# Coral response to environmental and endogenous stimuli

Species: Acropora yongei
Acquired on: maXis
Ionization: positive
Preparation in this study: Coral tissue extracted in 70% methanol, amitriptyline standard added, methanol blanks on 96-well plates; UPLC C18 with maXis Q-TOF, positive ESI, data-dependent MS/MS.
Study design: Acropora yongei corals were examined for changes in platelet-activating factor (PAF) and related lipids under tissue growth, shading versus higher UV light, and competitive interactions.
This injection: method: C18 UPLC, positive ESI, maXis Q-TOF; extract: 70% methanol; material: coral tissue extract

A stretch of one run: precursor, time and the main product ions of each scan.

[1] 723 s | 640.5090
mz: [90.9759, 139.0742, 158.9675, 177.0145, 197.9757, 200.9513, 216.9380, 226.9509, 226.9786, 228.9469, 242.9440, 249.1497, 273.1382, 276.9271, 279.1304, 283.2652, 298.9958, 302.1840, 310.9333, 336.9359, 345.1989, 354.9496, 363.1401, 385.2699, 386.2748, 387.2686, 437.2043, 440.3099, 488.8244, 493.2122, 505.3876, 582.8928, 583.5032, 605.8704, 620.9576, 637.4106]
RelativeIntensity: [10, 15, 19, 10, 10, 25, 14, 37, 10, 11, 10, 13, 20, 10, 11, 13, 10, 10, 10, 10, 11, 12, 13, 100, 12, 13, 10, 10, 11, 10, 13, 11, 13, 10, 11, 11]

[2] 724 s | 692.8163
mz: [135.0017, 145.9585, 158.9673, 200.9561, 216.9218, 218.9237, 226.9547, 243.9464, 265.9769, 284.8948, 285.9404, 286.9138, 286.9374, 294.9287, 301.2050, 328.0879, 333.9899, 336.9308, 336.9441, 336.9511, 352.9002, 353.1925, 354.8872, 362.9231, 404.9597, 410.8682, 413.2881, 420.8831, 430.9094, 439.2113, 487.3635, 488.8849, 568.7419, 570.8866, 640.7901, 690.5199]
RelativeIntensity: [20, 14, 42, 29, 53, 18, 100, 16, 18, 13, 17, 15, 15, 23, 16, 14, 15, 17, 14, 23, 25, 14, 22, 18, 15, 13, 20, 18, 36, 15, 18, 15, 19, 24, 14, 14]

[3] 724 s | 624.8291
mz: [140.9554, 142.9638, 158.9645, 161.1299, 191.9427, 198.9453, 200.9523, 216.9252, 217.1222, 218.9147, 226.9513, 227.9581, 255.2869, 284.9234, 285.9236, 286.9205, 300.9115, 305.2597, 311.3116, 317.9054, 336.9156, 337.9258, 349.9238, 352.8900, 362.9117, 383.1976, 404.3152, 412.8513, 413.9680, 437.8985, 445.2881, 447.9167, 489.7521, 553.2766, 606.6530, 622.3853]
RelativeIntensity: [15, 12, 20, 11, 10, 11, 38, 34, 15, 29, 100, 12, 11, 12, 10, 14, 11, 18, 12, 20, 17, 12, 13, 16, 14, 16, 13, 10, 12, 12, 13, 13, 12, 13, 12, 15]

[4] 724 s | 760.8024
mz: [130.9990, 132.9836, 158.9668, 200.9630, 216.9241, 226.9519, 268.9373, 279.2096, 294.9432, 308.8935, 333.9390, 336.9232, 342.1570, 347.0854, 352.9005, 353.9110, 362.9269, 364.9239, 366.8977, 393.2956, 399.2133, 404.9296, 405.9014, 420.8857, 424.3454, 430.9191, 430.9962, 434.8803, 469.3228, 472.9081, 502.8871, 503.1922, 503.8754, 621.3381, 634.8995, 756.6318]
RelativeIntensity: [15, 13, 42, 15, 21, 100, 16, 14, 29, 11, 13, 11, 13, 12, 54, 17, 14, 11, 11, 11, 13, 17, 14, 27, 17, 18, 13, 13, 11, 37, 12, 16, 11, 14, 14, 12]

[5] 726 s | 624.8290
mz: [137.0605, 151.1345, 158.9627, 159.9749, 174.9337, 175.0285, 200.9527, 201.9601, 214.9576, 216.9219, 218.9186, 226.9506, 227.9666, 247.9568, 270.9725, 271.0594, 277.1747, 282.9631, 285.9235, 294.9482, 307.1436, 311.1430, 323.9554, 327.9111, 352.9045, 353.9184, 362.9189, 366.9071, 408.1014, 431.1820, 434.8868, 489.2676, 502.8840, 540.4458, 558.8091, 622.4595]
RelativeIntensity: [9, 13, 21, 13, 12, 23, 43, 14, 10, 39, 24, 100, 10, 11, 10, 13, 12, 11, 9, 15, 9, 13, 11, 10, 9, 10, 12, 16, 9, 9, 23, 10, 14, 14, 9, 9]

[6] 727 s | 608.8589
mz: [106.9458, 129.9900, 132.9863, 135.0031, 158.9662, 200.9538, 201.9598, 216.9235, 226.9509, 227.9492, 230.9326, 243.9346, 265.9471, 265.9698, 268.9282, 268.9632, 270.9728, 292.2110, 311.2985, 311.9308, 336.9209, 346.8862, 348.1736, 362.9317, 378.9059, 378.9563, 379.9138, 407.0500, 408.8991, 428.0813, 465.2029, 488.8642, 502.8856, 606.3998, 606.4390, 607.2773]
RelativeIntensity: [7, 9, 7, 9, 8, 100, 16, 7, 22, 7, 9, 7, 8, 14, 8, 13, 21, 9, 15, 9, 23, 8, 8, 8, 7, 8, 7, 7, 16, 8, 8, 9, 7, 7, 8, 8]

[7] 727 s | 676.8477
mz: [158.9666, 200.9543, 226.9520, 227.9492, 249.1624, 265.9628, 268.9529, 270.9755, 271.9883, 272.9936, 279.2336, 309.9901, 310.9229, 311.9343, 336.9259, 337.9267, 362.9250, 378.9037, 394.3029, 401.9324, 404.9166, 405.9105, 405.9386, 406.9556, 407.2307, 407.9499, 429.0124, 434.8234, 469.9261, 472.9034, 474.9413, 512.9050, 513.1169, 570.8624, 587.5148, 642.1124]
RelativeIntensity: [31, 43, 65, 16, 19, 24, 21, 18, 16, 14, 14, 17, 18, 17, 100, 15, 13, 15, 16, 20, 72, 14, 13, 13, 15, 13, 18, 15, 16, 37, 13, 16, 13, 13, 16, 14]

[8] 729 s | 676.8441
mz: [135.0041, 158.9703, 200.9535, 201.9521, 209.1218, 210.0149, 226.9522, 229.9395, 254.8647, 265.9676, 268.9402, 270.9757, 294.9387, 304.9788, 336.9279, 337.9777, 362.9253, 379.9102, 391.2460, 393.2878, 404.9114, 406.9494, 430.8980, 443.9463, 449.9164, 452.8507, 452.9100, 460.2368, 487.2240, 515.9199, 516.9375, 543.5189, 583.8734, 585.5625, 610.5083, 674.5651]
RelativeIntensity: [14, 18, 100, 12, 13, 13, 38, 12, 17, 26, 13, 15, 22, 12, 96, 13, 27, 16, 16, 15, 20, 12, 13, 14, 13, 14, 16, 13, 11, 17, 15, 17, 12, 12, 16, 13]

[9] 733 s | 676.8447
mz: [129.9903, 158.9705, 200.9556, 226.9531, 242.9275, 265.9630, 268.9289, 294.9349, 336.9292, 337.9305, 340.2582, 362.9326, 381.3047, 382.1757, 401.9406, 402.9397, 404.9156, 406.3366, 406.9666, 409.1416, 430.9216, 439.8812, 447.9122, 469.9309, 470.9255, 472.9063, 474.9175, 474.9515, 488.8698, 540.8928, 540.9055, 543.0659, 560.8464, 580.9022, 625.2565, 652.7987]
RelativeIntensity: [13, 14, 13, 48, 17, 26, 15, 16, 47, 23, 12, 23, 12, 12, 13, 18, 100, 14, 12, 13, 19, 15, 16, 17, 12, 32, 14, 14, 12, 14, 14, 12, 13, 14, 12, 13]

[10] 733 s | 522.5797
mz: [148.0077, 158.9655, 200.9499, 201.9527, 211.0811, 216.9299, 219.1309, 221.1150, 226.9473, 230.9341, 231.0672, 233.0833, 237.1051, 249.9207, 290.9883, 298.9126, 301.1203, 309.1715, 322.0687, 328.1617, 363.1638, 386.1778, 391.1999, 411.1406, 412.8655, 445.2694, 489.2967, 519.3671, 520.2746, 520.3109, 520.5924]
RelativeIntensity: [51, 73, 64, 46, 45, 64, 64, 48, 100, 34, 66, 42, 56, 59, 48, 77, 65, 42, 60, 49, 45, 46, 40, 35, 64, 49, 53, 41, 34, 54, 81]

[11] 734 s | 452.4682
mz: [115.0745, 158.9619, 165.0604, 185.1158, 200.2036, 200.9548, 202.2022, 215.8297, 226.9519, 227.1998, 228.2350, 231.0981, 292.0628, 298.9115, 299.1868, 321.0061, 323.0525, 329.2125, 354.3707, 371.1537, 372.1704, 381.2979, 385.1822, 449.9105, 450.1849]
RelativeIntensity: [56, 50, 66, 87, 96, 60, 28, 24, 100, 28, 60, 68, 76, 57, 87, 74, 37, 68, 68, 62, 54, 47, 53, 56, 65]

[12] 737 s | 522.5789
mz: [158.9655, 162.9392, 179.0674, 181.9444, 200.9496, 205.9226, 217.0849, 226.9574, 252.8800, 252.9687, 268.1815, 270.2845, 270.9818, 273.3326, 302.0529, 316.1879, 363.2050, 374.0793, 385.1844, 387.1006, 387.2829, 392.2194, 437.8792, 444.2362, 459.3583, 488.3191, 494.7387, 520.2964]
RelativeIntensity: [100, 57, 81, 86, 84, 69, 76, 86, 60, 47, 90, 37, 41, 69, 83, 47, 76, 80, 53, 60, 59, 73, 49, 29, 56, 74, 60, 56]
